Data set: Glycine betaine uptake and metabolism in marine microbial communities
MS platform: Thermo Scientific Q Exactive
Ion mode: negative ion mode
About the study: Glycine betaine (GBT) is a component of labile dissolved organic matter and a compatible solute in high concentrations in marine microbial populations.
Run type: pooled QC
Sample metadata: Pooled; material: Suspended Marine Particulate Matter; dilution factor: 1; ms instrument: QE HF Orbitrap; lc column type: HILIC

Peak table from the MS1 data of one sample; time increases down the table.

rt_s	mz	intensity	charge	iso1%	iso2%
897	60.9566	3.5e5	-	-	-
898	60.8696	6.2e5	-	-	-
898	264.8999	1.1e5	-	-	-
899	312.9025	1.1e5	-	-	-
899	164.9390	9.9e4	-	-	-
900	117.0183	2.1e5	-	-	-
902	240.8711	1.4e5	-	-	-
902	199.1699	1.2e5	-	-	-
903	244.9037	1.7e5	-	-	-
904	61.0272	2.9e5	-	-	-
904	166.0537	1.7e5	-	-	-
904	286.8890	1.4e5	-	-	-
905	60.9784	2.3e5	-	-	-
905	171.1384	1.3e5	-	-	-
905	109.9410	1.2e5	-	-	-
907	82.0399	3.8e5	-	-	-
907	314.8818	1.3e5	-	-	-
908	131.0354	4.3e5	-	-	-
908	61.0043	1.9e5	-	-	-
909	60.9738	1.2e5	-	-	-
909	256.2365	1.1e5	-	-	-
911	89.0236	1.0e5	-	-	-
912	61.0270	3.2e5	-	-	-
912	256.8907	2.0e5	-	-	-
913	222.9148	4.2e5	-	-	-
913	184.9375	1.7e5	-	-	-
913	63.9995	1.6e5	-	-	-
914	247.9122	1.8e5	-	-	-
914	203.9286	1.4e5	-	-	-
914	92.0243	6.8e5	-	-	-
914	131.0354	6.7e5	-	-	-
914	163.0618	6.6e5	-	-	-
914	150.0665	6.2e5	-	-	-
914	105.0447	5.9e5	-	-	-
914	157.0512	5.7e5	-	-	-
914	81.0446	5.4e5	-	-	-
914	134.0351	5.3e5	-	-	-
914	171.0670	5.0e5	-	-	-
914	110.0349	5.0e5	-	-	-
914	107.0240	4.8e5	-	-	-
914	123.0554	4.4e5	-	-	-
914	95.0240	4.1e5	-	-	-
914	175.0620	4.0e5	-	-	-
914	111.0553	4.0e5	-	-	-
914	108.0192	3.8e5	-	-	-
914	148.9611	3.8e5	-	-	-
914	162.0666	3.8e5	-	-	-
914	147.0668	3.7e5	-	-	-
914	186.0781	3.4e5	-	-	-
914	65.9972	3.4e5	-	-	-
914	138.0663	3.3e5	-	-	-
914	86.0236	3.2e5	-	-	-
914	189.0777	3.1e5	-	-	-
914	146.0715	3.0e5	-	-	-
914	149.0460	2.8e5	-	-	-
914	121.0397	2.6e5	-	-	-
914	124.0507	2.5e5	-	-	-
914	74.0235	2.3e5	-	-	-
914	173.0463	2.2e5	-	-	-
914	177.0776	2.0e5	-	-	-
914	96.0556	1.8e5	-	-	-
914	116.0244	1.8e5	-	-	-
914	202.0732	1.8e5	-	-	-
914	164.0459	1.7e5	-	-	-
914	134.0714	1.7e5	-	-	-
914	161.0826	1.7e5	-	-	-
914	173.0826	1.7e5	-	-	-
914	165.0775	1.6e5	-	-	-
914	152.0458	1.6e5	-	-	-
914	108.0556	1.5e5	-	-	-
914	146.0351	1.4e5	-	-	-
914	114.0186	1.3e5	-	-	-
914	200.0938	1.0e5	-	-	-
914	338.8964	8.9e4	-	-	-
915	121.0510	5.2e5	-	-	-
915	133.0398	1.5e5	-	-	-
915	265.9104	1.3e5	-	-	-
915	222.9298	1.2e5	-	-	-
916	312.9021	1.5e5	-	-	-
916	146.0239	8.2e4	-	-	-
917	148.0508	6.2e5	-	-	-
917	120.0557	5.2e5	-	-	-
917	130.0401	4.6e5	-	-	-
917	133.0511	4.3e5	-	-	-
917	118.0401	4.1e5	-	-	-
917	159.0669	3.5e5	-	-	-
917	114.9351	2.3e5	-	-	-
917	144.0559	2.2e5	-	-	-
917	172.0623	2.1e5	-	-	-
917	160.0509	2.1e5	-	-	-
917	187.0621	2.0e5	-	-	-
917	228.0081	1.9e5	-	-	-
917	190.0730	1.9e5	-	-	-
917	216.0890	1.8e5	-	-	-
917	214.0806	1.8e5	-	-	-
917	119.0241	1.6e5	-	-	-
917	183.0669	1.4e5	-	-	-
917	213.0890	1.1e5	-	-	-
918	82.0287	5.7e5	-	-	-
918	125.0346	2.1e5	-	-	-
918	272.9247	1.6e5	-	-	-
919	297.8864	1.4e5	-	-	-
920	84.0079	1.5e5	-	-	-
920	328.8794	1.3e5	-	-	-
921	172.9762	1.9e5	-	-	-
921	171.1385	1.2e5	-	-	-
921	314.8816	1.1e5	-	-	-
921	294.9041	8.2e4	-	-	-
922	96.0080	1.8e5	-	-	-
924	206.9522	1.7e5	-	-	-
924	166.0537	1.4e5	-	-	-
924	213.0735	1.2e5	-	-	-
927	61.0170	4.8e5	-	-	-
927	60.9663	3.0e5	-	-	-
927	61.0104	1.9e5	-	-	-
927	227.9158	1.5e5	-	-	-
928	134.0350	4.5e5	-	-	-
928	144.0559	2.5e5	-	-	-
928	87.0077	1.5e5	-	-	-
928	297.8862	1.4e5	-	-	-
928	125.8990	1.2e5	-	-	-
928	216.0888	1.2e5	-	-	-
929	346.8778	1.9e5	-	-	-
929	228.0109	1.7e5	-	-	-
929	88.0029	1.6e5	-	-	-
929	166.9568	1.2e5	-	-	-
929	146.0715	1.1e5	-	-	-
929	168.9605	1.1e5	-	-	-
930	236.9149	1.1e5	-	-	-
931	304.9210	1.5e5	-	-	-
931	265.9104	1.4e5	-	-	-
931	211.9175	1.3e5	-	-	-
932	61.0042	2.6e5	-	-	-
932	118.0080	1.4e5	-	-	-
932	129.0912	1.4e5	-	-	-
933	145.0511	6.6e5	-	-	-
933	157.0512	4.2e5	-	-	-
933	118.0400	3.7e5	-	-	-
933	60.9672	3.4e5	-	-	-
933	129.0548	9.3e4	-	-	-
934	61.9982	2.1e5	-	-	-
934	264.9001	1.3e5	-	-	-
934	190.0730	1.2e5	-	-	-
934	112.9982	1.2e5	-	-	-
935	115.0390	1.6e5	-	-	-
935	92.0495	1.3e5	-	-	-
935	190.9183	1.2e5	-	-	-
936	99.0189	1.7e5	-	-	-
936	114.0186	1.2e5	-	-	-
937	158.9927	1.5e5	-	-	-
937	306.8851	7.7e4	-	-	-
938	61.0038	2.4e5	-	-	-
938	253.9028	1.6e5	-	-	-
938	312.9022	1.3e5	-	-	-
938	222.9299	1.1e5	-	-	-
939	99.9247	2.0e5	-	-	-
939	228.9319	1.8e5	-	-	-
940	304.9205	1.1e5	-	-	-
941	297.8861	1.8e5	-	-	-
941	227.9159	1.3e5	-	-	-
942	117.9277	1.8e5	-	-	-
943	171.0669	3.9e5	-	-	-
943	338.8968	1.4e5	-	-	-
943	293.1762	1.1e5	-	-	-
943	100.0394	1.1e5	-	-	-
944	60.9785	2.3e5	-	-	-
944	184.9374	1.7e5	-	-	-
945	61.0086	1.7e5	-	-	-
945	103.9979	1.7e5	-	-	-
946	60.9735	1.3e5	-	-	-
946	146.0238	1.2e5	-	-	-
947	145.0511	6.4e5	-	-	-
947	61.0269	2.8e5	-	-	-
947	111.0553	1.9e5	-	-	-
947	74.0235	1.9e5	-	-	-
948	68.0131	4.0e5	-	-	-
948	108.0192	2.4e5	-	-	-
948	138.0663	1.8e5	-	-	-
948	125.0347	1.7e5	-	-	-
948	114.0186	1.6e5	-	-	-
948	177.0776	1.6e5	-	-	-
948	249.9704	1.6e5	-	-	-
948	286.8889	1.5e5	-	-	-
948	97.0396	1.4e5	-	-	-
948	202.0731	1.2e5	-	-	-
948	172.0622	1.2e5	-	-	-
948	328.8797	1.1e5	-	-	-
948	160.0508	6.7e4	-	-	-
948	143.9148	2.3e5	-	-	-
948	211.9175	1.9e5	-	-	-
949	134.9809	1.2e5	-	-	-
950	112.9846	1.6e5	-	-	-
951	125.8989	1.0e5	-	-	-
951	103.0026	9.2e4	-	-	-
953	180.9575	4.9e5	-	-	-
953	256.2366	1.3e5	-	-	-
953	265.9104	1.3e5	-	-	-
953	141.0006	7.5e4	-	-	-
954	148.0508	4.9e5	-	-	-
954	146.0715	1.4e5	-	-	-
